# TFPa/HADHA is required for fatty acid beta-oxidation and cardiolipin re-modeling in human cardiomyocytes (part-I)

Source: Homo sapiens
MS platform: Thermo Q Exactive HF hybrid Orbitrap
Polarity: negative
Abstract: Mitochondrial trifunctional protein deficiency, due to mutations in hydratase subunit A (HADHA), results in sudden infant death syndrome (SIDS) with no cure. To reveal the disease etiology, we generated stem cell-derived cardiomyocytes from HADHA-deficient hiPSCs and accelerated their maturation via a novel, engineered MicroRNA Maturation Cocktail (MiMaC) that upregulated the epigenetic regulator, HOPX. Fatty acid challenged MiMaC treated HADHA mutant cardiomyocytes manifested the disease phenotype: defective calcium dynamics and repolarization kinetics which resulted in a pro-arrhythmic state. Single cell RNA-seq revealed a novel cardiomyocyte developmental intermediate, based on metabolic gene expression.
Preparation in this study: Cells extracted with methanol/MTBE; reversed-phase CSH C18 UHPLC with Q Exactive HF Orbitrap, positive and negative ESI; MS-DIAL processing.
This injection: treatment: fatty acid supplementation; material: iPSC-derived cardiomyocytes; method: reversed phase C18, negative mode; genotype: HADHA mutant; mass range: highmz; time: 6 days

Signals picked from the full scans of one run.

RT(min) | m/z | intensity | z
8.83 | 1489.943 | 1.3e5 | -
8.84 | 1478.011 | 5.7e6 | -
8.86 | 1479.015 | 5.1e6 | 1
8.89 | 1499.993 | 1.8e6 | 1
8.89 | 1581.999 | 2.0e5 | 1
8.89 | 1584.974 | 1.6e5 | 1
8.91 | 1460.003 | 1.7e5 | 1
8.91 | 1439.999 | 1.5e5 | 1
8.97 | 1505.034 | 7.1e5 | 1
8.97 | 1526.012 | 2.6e5 | 1
8.99 | 1504.030 | 7.8e5 | -
9.07 | 1423.965 | 2.2e5 | -
9.07 | 1375.967 | 1.3e5 | -
9.09 | 1427.998 | 2.6e6 | 1
9.09 | 1449.980 | 8.9e5 | 1
9.09 | 1401.982 | 6.6e5 | 1
9.09 | 1424.968 | 1.8e5 | -
9.10 | 1478.004 | 9.3e5 | -
9.13 | 1454.014 | 5.2e6 | 1
9.13 | 1475.994 | 1.7e6 | 1
9.13 | 1533.954 | 2.0e5 | 1
9.14 | 1558.000 | 2.2e5 | 1
9.14 | 1560.974 | 1.8e5 | 1
9.17 | 1502.011 | 4.7e5 | 1
9.17 | 1480.029 | 1.3e6 | 1
9.24 | 1506.045 | 1.6e5 | 1
9.38 | 1403.999 | 1.0e6 | 1
9.38 | 1425.982 | 3.6e5 | 1
9.38 | 1377.983 | 1.7e5 | 1
9.41 | 1430.015 | 5.0e5 | 1
9.41 | 1451.997 | 2.1e5 | 1
9.46 | 1456.030 | 5.9e5 | 1
9.46 | 1478.012 | 2.2e5 | 1
9.46 | 1482.045 | 1.5e5 | 1
12.04 | 1222.915 | 2.5e5 | 1
12.04 | 1262.013 | 2.6e5 | 1
12.12 | 1294.952 | 1.4e5 | -
12.14 | 1304.169 | 9.1e5 | 1
12.14 | 1280.124 | 4.3e5 | 1
12.14 | 1290.153 | 3.9e5 | 1
12.16 | 1205.889 | 1.8e5 | 1
12.16 | 1374.144 | 1.7e5 | -
12.16 | 1337.000 | 1.6e5 | 1
12.17 | 1326.189 | 1.6e5 | 1
12.20 | 1370.138 | 1.2e6 | 1
12.20 | 1328.091 | 7.1e5 | 1
12.20 | 1256.051 | 6.2e5 | 1
12.20 | 1247.934 | 4.4e5 | 1
12.20 | 1406.109 | 2.3e5 | -
12.20 | 1442.178 | 2.2e5 | 1
12.20 | 1430.097 | 2.0e5 | 1
12.20 | 1484.224 | 2.0e5 | 1
12.20 | 1552.304 | 1.8e5 | 1
12.20 | 1293.031 | 1.7e5 | -
12.20 | 1372.231 | 2.8e6 | 1
12.20 | 1358.215 | 1.3e6 | 1
12.20 | 1348.187 | 1.1e6 | 1
12.20 | 1376.218 | 2.0e5 | 1
12.24 | 1407.116 | 2.3e5 | 1
12.26 | 1440.294 | 1.7e6 | 1
12.26 | 1426.278 | 8.6e5 | 1
12.26 | 1416.250 | 6.2e5 | 1
12.28 | 1292.028 | 1.6e5 | -
12.29 | 1294.028 | 1.4e5 | 1
12.29 | 1409.117 | 1.4e5 | 1
12.31 | 1508.356 | 4.8e5 | 1
12.31 | 1494.341 | 2.3e5 | 1
12.31 | 1484.315 | 1.5e5 | 1
12.37 | 1554.308 | 1.7e5 | -
12.45 | 1208.300 | 5.3e5 | 1
12.45 | 1223.318 | 4.9e5 | -
12.46 | 1222.315 | 5.2e5 | -
12.46 | 1224.322 | 2.3e5 | -
12.48 | 1250.346 | 5.6e5 | 1
12.48 | 1264.362 | 5.4e5 | 1
12.48 | 1236.331 | 2.5e5 | 1
12.50 | 1279.381 | 1.8e5 | -
12.51 | 1278.377 | 1.9e5 | -
12.52 | 1307.412 | 4.0e5 | 1
12.52 | 1292.393 | 3.9e5 | 1
12.53 | 1306.408 | 4.0e5 | -
12.53 | 1334.440 | 3.2e5 | -
12.53 | 1320.424 | 1.8e5 | 1
12.54 | 1335.443 | 3.3e5 | 1
12.56 | 1348.455 | 3.0e5 | 1
12.57 | 1376.486 | 2.4e5 | 1
12.57 | 1362.471 | 1.3e5 | 1
12.59 | 1390.502 | 2.4e5 | 1
12.62 | 1432.550 | 2.1e5 | 1
12.62 | 1418.534 | 2.0e5 | 1
12.64 | 1460.581 | 1.3e5 | 1
12.64 | 1475.600 | 1.5e5 | -
12.66 | 1474.596 | 1.3e5 | -
